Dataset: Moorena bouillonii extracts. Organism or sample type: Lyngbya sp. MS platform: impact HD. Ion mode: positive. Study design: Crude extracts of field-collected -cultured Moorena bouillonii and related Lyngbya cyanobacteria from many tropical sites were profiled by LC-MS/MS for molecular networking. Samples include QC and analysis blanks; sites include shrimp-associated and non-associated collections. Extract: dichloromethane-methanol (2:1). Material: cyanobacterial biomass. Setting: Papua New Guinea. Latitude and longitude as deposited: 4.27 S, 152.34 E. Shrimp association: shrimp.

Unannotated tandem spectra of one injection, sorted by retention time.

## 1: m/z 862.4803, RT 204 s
m/z | intensità
862.480 | 100
710.349 | 1
709.345 | 3
708.342 | 7
595.281 | 1
594.280 | 3
593.276 | 7
571.296 | 1
484.185 | 1
466.178 | 1
444.193 | 1
412.160 | 1
359.133 | 1

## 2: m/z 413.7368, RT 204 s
m/z | intensità
411.282 | 4
378.283 | 6
377.276 | 21
376.274 | 100
360.136 | 8
359.132 | 21
355.218 | 5
336.189 | 5
332.135 | 7
331.137 | 15
297.267 | 12
270.193 | 5
229.140 | 12
183.045 | 4
182.043 | 35
154.046 | 6
150.068 | 3
137.108 | 8
135.056 | 4
126.994 | 7
121.075 | 6
121.038 | 13
119.059 | 4
117.043 | 7
116.043 | 42
95.054 | 3
86.065 | 8
70.030 | 3

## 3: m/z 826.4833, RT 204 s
m/z | intensità
826.481 | 11
808.472 | 2
711.417 | 2
598.330 | 6
580.320 | 4
558.280 | 6
557.277 | 17
514.282 | 3
513.275 | 8
495.264 | 4
485.280 | 2
468.340 | 5
446.192 | 7
445.194 | 28
444.190 | 100
383.283 | 4
361.134 | 3
360.137 | 10
359.134 | 43
332.141 | 3
331.138 | 14
271.196 | 8
270.193 | 48
199.126 | 3
182.043 | 8
137.108 | 5
117.047 | 2
116.044 | 29

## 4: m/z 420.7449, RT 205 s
m/z | intensità
398.302 | 5
397.299 | 24
359.134 | 26
355.250 | 14
336.193 | 3
333.138 | 3
332.140 | 9
331.137 | 43
318.177 | 3
271.197 | 5
270.193 | 18
243.156 | 20
242.102 | 5
201.105 | 15
183.044 | 4
182.043 | 46
179.052 | 3
154.046 | 10
150.068 | 5
137.107 | 19
126.995 | 11
121.038 | 26
117.046 | 5
116.044 | 35
114.100 | 4
101.086 | 4
100.083 | 100
98.998 | 4

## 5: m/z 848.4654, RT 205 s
m/z | intensità
848.464 | 100
696.325 | 3
695.331 | 7
694.325 | 18
597.270 | 1
579.260 | 1
551.269 | 1

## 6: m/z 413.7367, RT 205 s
m/z | intensità
378.278 | 3
377.278 | 23
376.274 | 100
359.134 | 8
332.142 | 3
331.137 | 15
297.268 | 4
270.192 | 2
237.129 | 2
229.138 | 8
183.048 | 2
182.044 | 11
154.045 | 2
150.069 | 4
137.107 | 3
121.038 | 5
117.046 | 3
116.043 | 18
107.018 | 2
86.066 | 3

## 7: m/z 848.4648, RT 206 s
m/z | intensità
848.465 | 100
697.332 | 1
696.327 | 3
695.330 | 9
694.327 | 23
598.271 | 1
597.273 | 2
579.257 | 1
552.271 | 1
551.265 | 1

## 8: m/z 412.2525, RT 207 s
m/z | intensità
412.254 | 15
377.278 | 18
376.275 | 100
359.135 | 4
332.135 | 3
331.134 | 15
264.110 | 4
229.141 | 3
190.050 | 3
182.044 | 23
154.044 | 7
150.070 | 4
145.079 | 6
138.109 | 3
137.109 | 4
131.061 | 3
123.913 | 5
121.040 | 10
119.058 | 3
118.046 | 4
117.043 | 6
116.042 | 15
98.996 | 9
86.063 | 4
69.036 | 3

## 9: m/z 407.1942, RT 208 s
m/z | intensità
407.191 | 17
405.297 | 3
329.145 | 6
305.134 | 2
304.129 | 9
303.125 | 26
252.096 | 6
251.090 | 19
226.076 | 3
225.076 | 8
121.072 | 2
106.045 | 6
106.009 | 4
105.041 | 100
105.005 | 80
103.027 | 3
77.006 | 3

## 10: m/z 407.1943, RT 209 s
m/z | intensità
407.194 | 20
330.150 | 2
329.142 | 5
304.131 | 5
303.126 | 27
252.094 | 2
251.091 | 21
226.079 | 2
225.074 | 8
106.045 | 10
106.008 | 10
105.041 | 100
105.005 | 100
103.026 | 3
79.022 | 2

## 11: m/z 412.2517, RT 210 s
m/z | intensità
412.249 | 25
378.284 | 6
377.281 | 14
376.275 | 100
305.129 | 4
265.025 | 4
182.044 | 5
149.034 | 5
145.006 | 4
105.041 | 13

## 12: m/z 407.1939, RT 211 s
m/z | intensità
407.193 | 18
329.141 | 6
304.128 | 5
303.126 | 25
252.095 | 2
251.092 | 19
225.075 | 10
199.056 | 4
173.040 | 2
147.019 | 2
106.046 | 8
106.008 | 8
105.041 | 96
105.005 | 100
103.025 | 6
95.020 | 3
79.023 | 2
77.006 | 5

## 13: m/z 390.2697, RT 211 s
m/z | intensità
390.270 | 4
374.256 | 4
373.262 | 3
372.258 | 7
360.238 | 11
359.244 | 5
358.242 | 30
354.291 | 6
337.285 | 8
336.280 | 25
323.265 | 20
322.263 | 100
225.021 | 2
149.000 | 12
147.094 | 2
145.029 | 2
142.064 | 3
121.078 | 3
120.076 | 16
105.040 | 4
88.045 | 5

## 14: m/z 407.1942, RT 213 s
m/z | intensità
407.194 | 21
329.143 | 8
304.129 | 6
303.126 | 27
252.098 | 4
251.091 | 23
225.075 | 11
106.045 | 9
106.008 | 9
105.041 | 100
105.005 | 98
103.025 | 6
95.019 | 3
77.005 | 3

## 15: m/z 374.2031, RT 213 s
m/z | intensità
288.969 | 7
270.135 | 11
244.095 | 7
166.064 | 11
105.041 | 100
103.025 | 9
72.008 | 6

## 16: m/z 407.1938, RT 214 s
m/z | intensità
407.194 | 17
329.145 | 8
304.129 | 3
303.126 | 23
252.095 | 4
251.091 | 16
225.076 | 7
106.045 | 9
106.008 | 8
105.041 | 86
105.005 | 100
103.025 | 4
95.019 | 3
79.023 | 2
77.006 | 5

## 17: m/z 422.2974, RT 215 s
m/z | intensità
422.297 | 100
392.211 | 8
342.176 | 3
114.100 | 28
105.041 | 9
105.005 | 4

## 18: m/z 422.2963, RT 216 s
m/z | intensità
422.297 | 100
406.223 | 9
393.200 | 5
392.204 | 31
378.056 | 4
370.243 | 6
358.231 | 5
357.228 | 6
356.228 | 24
120.074 | 7
114.100 | 15
105.043 | 13
105.004 | 6
100.081 | 4

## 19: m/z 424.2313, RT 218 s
m/z | intensità
424.230 | 11
422.297 | 63
422.240 | 7
410.231 | 4
409.223 | 5
408.220 | 20
407.223 | 7
406.221 | 29
395.207 | 12
394.202 | 61
393.209 | 28
392.205 | 94
372.243 | 12
371.244 | 5
370.242 | 30
359.227 | 4
358.225 | 37
357.230 | 12
356.226 | 100
231.100 | 4
144.078 | 3
129.049 | 6
120.075 | 36
114.100 | 18
105.043 | 8
102.061 | 3
88.045 | 15
83.052 | 3

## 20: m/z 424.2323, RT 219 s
m/z | intensità
424.233 | 8
422.296 | 22
409.220 | 4
408.218 | 25
407.225 | 10
406.221 | 32
396.198 | 5
395.207 | 9
394.201 | 62
393.210 | 15
392.204 | 100
373.243 | 2
372.240 | 7
371.243 | 8
370.243 | 29
359.227 | 4
358.223 | 20
357.229 | 24
356.227 | 89
142.064 | 5
129.050 | 2
120.075 | 28
114.100 | 6
107.056 | 2
102.062 | 8
98.031 | 3
88.045 | 12

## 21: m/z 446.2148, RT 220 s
m/z | intensità
446.211 | 15
444.285 | 3
413.243 | 4
412.232 | 25
411.240 | 20
410.237 | 100
374.257 | 9
341.138 | 4
340.131 | 5
121.082 | 2
105.041 | 4

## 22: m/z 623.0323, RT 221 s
m/z | intensità
623.031 | 100
558.015 | 30
541.005 | 10
540.004 | 87
478.984 | 4
477.985 | 34
475.989 | 21
457.977 | 6
455.982 | 19
415.966 | 14
413.970 | 13
393.963 | 20
373.956 | 4
353.946 | 4
351.950 | 7
331.944 | 11
329.948 | 4
291.926 | 4
290.915 | 4
289.931 | 6
269.924 | 4

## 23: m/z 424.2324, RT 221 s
m/z | intensità
424.231 | 10
422.297 | 9
409.223 | 3
408.218 | 20
407.225 | 6
406.221 | 33
396.196 | 5
395.207 | 7
394.202 | 59
393.209 | 19
392.204 | 94
372.242 | 7
371.247 | 6
370.243 | 36
359.228 | 4
358.224 | 27
357.230 | 26
356.226 | 100
320.250 | 3
142.061 | 5
129.052 | 3
121.076 | 3
120.075 | 23
114.101 | 6
102.062 | 9
100.082 | 2
98.030 | 3
88.045 | 9

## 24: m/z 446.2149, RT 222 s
m/z | intensità
446.215 | 16
444.327 | 5
443.333 | 5
413.240 | 5
412.236 | 39
411.241 | 23
410.237 | 100
374.258 | 11
343.183 | 5
342.105 | 5
340.131 | 8
327.090 | 6

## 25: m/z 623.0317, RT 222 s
m/z | intensità
623.031 | 100
558.015 | 31
541.006 | 10
540.004 | 93
477.986 | 37
475.990 | 23
457.978 | 6
455.982 | 20
415.966 | 14
413.970 | 14
393.964 | 23
373.957 | 4
353.948 | 4
351.951 | 8
331.944 | 12
329.948 | 5
311.936 | 4
291.927 | 4
290.915 | 4
289.930 | 8
269.924 | 5

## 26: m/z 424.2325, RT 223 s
m/z | intensità
424.232 | 6
422.299 | 5
409.220 | 5
408.217 | 19
407.220 | 9
406.221 | 36
396.202 | 5
395.208 | 14
394.202 | 55
393.207 | 18
392.204 | 69
372.240 | 9
371.245 | 4
370.243 | 23
367.212 | 3
359.234 | 2
358.223 | 27
357.230 | 17
356.226 | 100
320.248 | 3
142.062 | 3
133.038 | 3
121.077 | 3
120.074 | 22
114.099 | 8
102.063 | 10
95.054 | 3
88.045 | 9

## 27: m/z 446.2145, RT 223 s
m/z | intensità
446.210 | 18
444.175 | 5
443.327 | 18
413.235 | 5
412.235 | 40
411.240 | 44
410.237 | 100
387.233 | 5
385.265 | 5
374.264 | 8
341.141 | 5
340.134 | 8
331.153 | 5
119.058 | 6
105.043 | 8

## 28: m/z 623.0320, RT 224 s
m/z | intensità
623.032 | 100
558.015 | 27
541.006 | 9
540.004 | 93
478.984 | 5
477.985 | 36
475.990 | 20
457.978 | 5
455.982 | 18
415.965 | 12
413.971 | 13
395.959 | 4
393.964 | 20
373.956 | 4
353.947 | 5
351.952 | 8
333.940 | 4
331.944 | 11
291.927 | 4
290.915 | 4
289.930 | 7
269.925 | 4

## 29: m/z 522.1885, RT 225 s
m/z | intensità
488.208 | 11
487.211 | 5
486.210 | 20
450.233 | 4
442.181 | 4
440.186 | 3
415.259 | 3
414.256 | 11
408.202 | 3
407.207 | 11
406.203 | 49
405.208 | 24
404.205 | 100
370.226 | 5
369.231 | 6
368.226 | 24
333.252 | 5
332.248 | 28

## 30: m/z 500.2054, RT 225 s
m/z | intensità
500.209 | 4
470.174 | 9
468.179 | 8
464.230 | 4
444.176 | 3
442.182 | 21
441.183 | 5
440.184 | 25
435.201 | 3
434.198 | 22
433.205 | 8
432.202 | 39
408.203 | 3
407.207 | 8
406.202 | 59
405.208 | 24
404.205 | 100
398.221 | 4
396.222 | 10
370.224 | 5
369.232 | 5
368.226 | 22
360.245 | 6
332.248 | 14
162.090 | 13
144.078 | 4
131.045 | 2
102.062 | 6

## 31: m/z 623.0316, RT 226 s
m/z | intensità
623.031 | 100
559.018 | 4
558.015 | 30
541.007 | 10
540.004 | 92
478.983 | 4
477.985 | 35
475.990 | 21
457.980 | 6
455.982 | 19
415.966 | 12
413.971 | 13
395.960 | 4
393.963 | 21
373.957 | 5
353.946 | 4
351.952 | 9
333.941 | 4
331.944 | 10
329.948 | 4
291.927 | 4
289.931 | 5
269.924 | 5

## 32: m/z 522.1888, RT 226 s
m/z | intensità
488.209 | 11
487.215 | 6
486.211 | 20
450.232 | 4
442.180 | 2
440.185 | 3
415.260 | 2
414.257 | 11
408.202 | 5
407.206 | 9
406.203 | 61
405.209 | 23
404.205 | 100
370.225 | 7
369.232 | 4
368.227 | 23
333.251 | 5
332.248 | 24

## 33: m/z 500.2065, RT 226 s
m/z | intensità
500.204 | 3
470.177 | 10
468.177 | 11
443.184 | 3
442.180 | 25
441.185 | 6
440.184 | 23
435.202 | 3
434.197 | 22
433.205 | 9
432.202 | 35
408.201 | 3
407.206 | 8
406.202 | 51
405.209 | 24
404.205 | 100
398.221 | 3
396.224 | 11
370.224 | 8
369.231 | 5
368.228 | 25
360.245 | 7
333.255 | 4
332.249 | 13
162.091 | 18
144.077 | 5
130.060 | 3
102.063 | 10

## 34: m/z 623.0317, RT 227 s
m/z | intensità
623.031 | 100
558.016 | 30
541.005 | 10
540.004 | 91
478.983 | 4
477.985 | 36
475.989 | 20
457.978 | 6
455.982 | 17
415.965 | 13
413.970 | 13
393.963 | 22
373.956 | 4
353.946 | 4
351.951 | 8
333.940 | 4
331.943 | 12
329.947 | 4
291.927 | 4
290.915 | 5
289.931 | 6
269.924 | 4
125.966 | 4

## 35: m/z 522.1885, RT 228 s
m/z | intensità
488.207 | 13
487.214 | 4
486.210 | 18
450.232 | 6
442.181 | 4
440.182 | 5
414.256 | 10
408.198 | 5
407.206 | 11
406.202 | 55
405.207 | 16
404.205 | 100
370.225 | 5
369.230 | 4
368.227 | 26
333.252 | 6
332.249 | 25

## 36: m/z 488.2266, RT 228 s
m/z | intensità
454.247 | 2
453.252 | 3
452.250 | 10
417.274 | 8
416.270 | 35
406.221 | 3
373.245 | 2
372.241 | 15
371.247 | 14
370.243 | 55
335.268 | 23
334.264 | 100

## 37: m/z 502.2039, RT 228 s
m/z | intensità
502.202 | 3
500.207 | 4
470.173 | 6
468.180 | 9
444.181 | 7
443.186 | 5
442.179 | 21
441.187 | 7
440.182 | 26
436.193 | 4
435.201 | 7
434.198 | 24
433.206 | 10
432.202 | 39
408.198 | 8
407.204 | 14
406.202 | 56
405.207 | 22
404.205 | 100
396.223 | 10
370.226 | 10
369.231 | 8
368.227 | 18
360.244 | 7
332.248 | 14
162.090 | 19
144.078 | 4
102.063 | 6

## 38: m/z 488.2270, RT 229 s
m/z | intensità
454.247 | 5
453.252 | 4
452.249 | 16
417.275 | 5
416.270 | 22
406.222 | 3
373.243 | 5
372.241 | 30
371.246 | 26
370.243 | 100
335.268 | 17
334.264 | 76

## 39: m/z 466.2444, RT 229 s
m/z | intensità
466.243 | 3
436.214 | 5
435.220 | 2
434.217 | 8
430.265 | 4
408.218 | 13
407.222 | 5
406.221 | 20
400.236 | 13
399.242 | 11
398.239 | 39
373.244 | 5
372.240 | 31
371.246 | 23
370.243 | 100
363.263 | 4
362.261 | 18
356.226 | 2
335.267 | 10
334.264 | 46
162.090 | 14
144.078 | 4
130.061 | 2
102.062 | 5

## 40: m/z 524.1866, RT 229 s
m/z | intensità
489.214 | 3
488.208 | 11
487.212 | 4
486.210 | 20
450.230 | 6
442.181 | 4
440.182 | 5
415.258 | 3
414.255 | 13
408.203 | 9
407.204 | 13
406.203 | 65
405.208 | 26
404.205 | 100
370.224 | 8
369.231 | 6
368.227 | 24
333.252 | 7
332.249 | 24

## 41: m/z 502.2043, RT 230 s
m/z | intensità
502.206 | 5
500.204 | 4
470.179 | 12
468.177 | 7
444.180 | 4
443.187 | 4
442.182 | 23
441.186 | 5
440.182 | 22
436.193 | 4
435.200 | 5
434.199 | 24
433.203 | 7
432.200 | 33
408.199 | 7
407.205 | 15
406.202 | 62
405.208 | 18
404.206 | 100
396.220 | 9
370.229 | 10
369.229 | 7
368.226 | 26
360.244 | 7
334.262 | 3
332.249 | 13
162.090 | 18
102.061 | 6

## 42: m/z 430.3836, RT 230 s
m/z | intensità
430.381 | 11
398.240 | 8
370.245 | 3
362.264 | 3
313.289 | 4
312.287 | 25
311.284 | 100

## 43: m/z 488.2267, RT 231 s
m/z | intensità
454.246 | 5
453.252 | 4
452.249 | 15
416.270 | 5
406.221 | 2
373.243 | 5
372.240 | 29
371.246 | 25
370.242 | 100
335.268 | 5
334.264 | 24

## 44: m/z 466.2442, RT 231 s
m/z | intensità
466.244 | 3
436.214 | 4
434.216 | 7
430.266 | 2
408.218 | 11
407.223 | 4
406.221 | 16
400.237 | 12
399.242 | 10
398.238 | 40
373.243 | 4
372.240 | 28
371.246 | 24
370.242 | 100
362.260 | 6
356.227 | 3
335.267 | 4
334.264 | 16
162.090 | 12
144.078 | 3
102.062 | 5

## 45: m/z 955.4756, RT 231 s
m/z | intensità
492.223 | 3
491.227 | 5
490.224 | 23
489.230 | 9
488.226 | 36
455.250 | 7
454.247 | 31
453.253 | 26
452.249 | 100
416.271 | 8
406.220 | 3
372.241 | 8
371.246 | 6
370.243 | 26

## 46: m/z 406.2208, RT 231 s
m/z | intensità
406.219 | 11
373.241 | 4
372.240 | 24
371.246 | 21
370.243 | 100
335.267 | 3
334.265 | 20

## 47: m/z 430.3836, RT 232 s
m/z | intensità
430.386 | 10
399.242 | 5
398.240 | 36
372.240 | 5
371.243 | 5
370.242 | 16
362.260 | 6
334.265 | 2
313.292 | 4
312.287 | 21
311.283 | 100
278.197 | 3
184.078 | 3
162.088 | 4
156.080 | 4
119.059 | 2

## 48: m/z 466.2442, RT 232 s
m/z | intensità
466.244 | 2
436.214 | 4
434.217 | 6
430.266 | 2
408.218 | 10
407.224 | 4
406.220 | 15
400.237 | 12
399.242 | 10
398.239 | 39
373.244 | 4
372.240 | 29
371.246 | 24
370.243 | 100
362.261 | 4
356.226 | 3
335.268 | 3
334.264 | 11
162.090 | 11
144.078 | 3
102.062 | 5

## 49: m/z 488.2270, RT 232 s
m/z | intensità
454.246 | 5
453.251 | 4
452.248 | 15
416.271 | 2
406.221 | 2
373.243 | 5
372.240 | 29
371.246 | 24
370.242 | 100
335.268 | 3
334.264 | 12

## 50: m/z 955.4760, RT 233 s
m/z | intensità
492.223 | 3
491.227 | 5
490.224 | 21
489.230 | 9
488.226 | 34
455.250 | 7
454.247 | 31
453.252 | 25
452.249 | 100
416.271 | 4
406.221 | 3
372.241 | 8
371.246 | 6
370.243 | 27

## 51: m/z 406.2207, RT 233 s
m/z | intensità
406.220 | 10
373.243 | 3
372.240 | 26
371.245 | 22
370.242 | 100
335.267 | 3
334.265 | 14
